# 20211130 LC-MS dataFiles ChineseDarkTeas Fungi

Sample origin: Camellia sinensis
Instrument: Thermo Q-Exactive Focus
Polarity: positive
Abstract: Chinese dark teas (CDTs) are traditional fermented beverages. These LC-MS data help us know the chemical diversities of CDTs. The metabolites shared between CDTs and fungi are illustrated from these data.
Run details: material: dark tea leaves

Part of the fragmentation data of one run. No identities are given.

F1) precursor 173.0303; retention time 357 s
78.9972(35),80.9930(68),97.0078(63),99.0035(272),104.0088(59),
122.0195(752),126.9984(33),132.0038(234),150.0145(1000)

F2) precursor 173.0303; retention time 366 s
78.9972(32),80.9930(66),97.0075(54),99.0035(287),104.0087(79),
122.0195(740),126.9985(33),132.0038(252),150.0144(1000)

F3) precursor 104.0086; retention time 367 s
58.0654(41),60.0812(76),60.9581(1000),64.0158(32),72.0092(225),
72.0279(41),78.9972(55),81.0145(522),90.0197(181),97.0078(492),
99.0033(195)

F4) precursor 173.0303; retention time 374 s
80.9927(54),97.0078(75),99.0035(299),104.0083(59),122.0195(802),
126.9984(40),132.0038(249),149.9795(34),150.0145(1000)

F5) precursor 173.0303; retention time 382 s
78.9971(36),80.9927(58),97.0079(59),99.0035(273),104.0086(61),
122.0195(764),126.9982(36),132.0037(215),150.0144(1000)

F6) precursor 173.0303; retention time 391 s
80.9929(109),99.0034(209),100.1258(33),104.0089(121),122.0196(836),
132.0042(272),150.0146(1000)

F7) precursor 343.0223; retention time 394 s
79.9308(71),85.0286(362),118.9764(64),165.0661(230),213.0863(85),
218.8877(59),325.1043(572),343.0226(1000)

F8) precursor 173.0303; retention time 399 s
80.9927(57),97.0079(70),99.0035(287),104.0088(61),122.0195(748),
126.9987(42),132.0038(238),148.9773(33),150.0145(1000),173.0303(33)

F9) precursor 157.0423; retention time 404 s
92.0576(77),119.0688(417),120.0767(1000),157.0427(819)

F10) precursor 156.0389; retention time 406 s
91.0545(30),118.0654(414),119.0732(916),156.0390(1000)

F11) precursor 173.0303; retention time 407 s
80.9927(60),97.0079(70),99.0035(260),104.0089(80),122.0195(778),
126.9984(38),132.0037(211),149.9800(32),150.0145(1000)

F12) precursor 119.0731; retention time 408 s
68.9524(470),91.0544(173),104.0496(62),119.0735(1000)

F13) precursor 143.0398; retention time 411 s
56.9652(333),60.9869(76),61.0077(134),70.0128(380),78.9972(200),
79.0181(1000),88.0233(281),97.0078(181),100.1120(38),102.0125(36),
109.0555(31),114.1154(255),120.0238(665)

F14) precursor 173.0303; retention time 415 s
78.9973(35),80.9926(51),97.0078(74),99.0035(310),104.0086(83),
122.0194(713),126.9982(34),132.0039(219),150.0144(1000)

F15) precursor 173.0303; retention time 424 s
78.9972(36),80.9928(77),97.0077(55),99.0035(314),104.0087(75),
122.0195(851),126.9985(40),132.0038(234),150.0145(1000)

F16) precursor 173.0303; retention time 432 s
80.9928(50),97.0077(69),99.0035(276),104.0086(66),122.0195(743),
132.0038(197),150.0145(1000)

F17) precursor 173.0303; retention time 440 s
80.9928(57),97.0080(62),99.0035(304),104.0089(82),122.0195(746),
126.9983(50),132.0038(247),150.0145(1000),173.0303(31)

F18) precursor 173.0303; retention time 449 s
80.9927(50),97.0079(83),99.0035(304),104.0088(81),122.0195(777),
126.9986(36),132.0038(230),150.0145(1000)

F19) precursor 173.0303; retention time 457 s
80.9928(74),97.0079(69),99.0035(323),104.0087(62),122.0195(790),
126.9985(37),132.0038(244),150.0145(1000)

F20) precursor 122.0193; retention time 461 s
56.9652(253),60.9870(28),70.0128(120),78.9973(94),79.0181(399),
80.9930(39),88.0234(123),97.0079(325),99.0035(166),104.0090(31),
122.0195(1000)

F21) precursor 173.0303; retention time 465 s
80.9930(50),97.0080(47),99.0035(292),104.0087(64),122.0195(787),
126.9984(32),132.0037(224),150.0144(1000)

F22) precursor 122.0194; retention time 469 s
56.9653(236),60.9869(38),61.0077(25),70.0128(119),78.9973(85),
79.0181(412),80.9929(35),88.0233(168),97.0078(328),99.0035(156),
104.0090(39),120.0238(13),122.0195(1000)

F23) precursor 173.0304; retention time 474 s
80.9930(55),97.0078(68),99.0035(276),104.0086(62),122.0195(714),
132.0038(214),150.0145(1000)

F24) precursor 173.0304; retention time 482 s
80.9928(48),97.0079(61),99.0035(311),104.0085(61),122.0195(763),
126.9982(53),132.0038(211),150.0145(1000)

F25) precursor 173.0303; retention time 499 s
78.9973(35),80.9930(40),97.0078(66),99.0035(310),104.0089(59),
122.0195(729),132.0037(246),150.0145(1000),173.0306(32)

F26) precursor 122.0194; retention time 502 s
56.9653(227),60.9869(33),70.0128(129),78.9973(84),79.0181(410),
80.9930(38),88.0234(134),97.0079(279),99.0035(148),104.0089(38),
122.0195(1000)

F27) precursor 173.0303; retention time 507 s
80.9927(65),97.0078(68),99.0035(277),104.0089(53),122.0195(788),
126.9981(37),132.0038(210),150.0145(1000)

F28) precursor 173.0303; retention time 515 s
80.9927(53),97.0079(66),99.0035(291),104.0086(75),122.0195(730),
132.0038(228),150.0145(1000),173.0302(36)

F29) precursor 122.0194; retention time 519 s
56.9652(263),60.9869(32),61.0078(23),70.0127(138),78.9973(94),
79.0181(413),80.9930(34),88.0234(129),97.0078(296),99.0034(142),
104.0088(35),122.0195(1000)

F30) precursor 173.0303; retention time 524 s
80.9927(68),97.0079(75),99.0034(286),104.0087(64),122.0195(771),
132.0039(224),150.0145(1000),173.0305(30)

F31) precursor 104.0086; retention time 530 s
58.0655(39),60.0811(117),60.9581(1000),72.0092(165),78.9971(39),
81.0145(551),86.9040(32),90.0199(215),97.0079(423),99.0033(147)

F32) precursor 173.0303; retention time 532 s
80.9929(55),97.0079(55),99.0035(308),104.0087(59),122.0195(758),
132.0039(215),150.0145(1000),173.0303(31)

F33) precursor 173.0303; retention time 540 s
80.9928(54),97.0079(59),99.0035(320),104.0088(62),122.0195(755),
126.9984(37),132.0038(236),150.0145(1000),173.0304(33)

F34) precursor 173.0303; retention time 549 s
78.9971(34),80.9928(63),97.0079(54),99.0035(293),104.0088(65),
122.0195(708),126.9980(32),132.0038(194),150.0145(1000)

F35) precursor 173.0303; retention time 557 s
78.9972(33),80.9928(50),97.0078(64),99.0035(280),104.0085(70),
122.0195(792),132.0037(213),150.0145(1000)

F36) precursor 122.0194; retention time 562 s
56.9653(251),60.9868(14),61.0078(25),70.0128(107),78.9972(101),
79.0181(401),80.9930(28),88.0235(122),97.0078(304),99.0035(150),
104.0089(38),122.0195(1000)

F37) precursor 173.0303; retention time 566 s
80.9927(55),97.0079(48),99.0035(295),104.0086(70),122.0195(737),
126.9983(41),132.0039(225),150.0145(1000)

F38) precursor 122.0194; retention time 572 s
56.9653(283),60.9869(32),61.0076(14),70.0129(88),78.9972(54),
79.0181(416),80.9930(38),88.0234(150),97.0079(292),99.0036(153),
104.0087(33),122.0195(1000)

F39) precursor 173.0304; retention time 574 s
80.9930(55),97.0079(68),99.0036(268),104.0088(60),122.0195(793),
132.0038(224),150.0145(1000)

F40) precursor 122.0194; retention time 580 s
56.9653(270),60.9869(30),70.0128(110),78.9973(95),79.0181(475),
80.9930(41),88.0234(162),97.0078(337),99.0035(157),104.0087(43),
122.0195(1000)
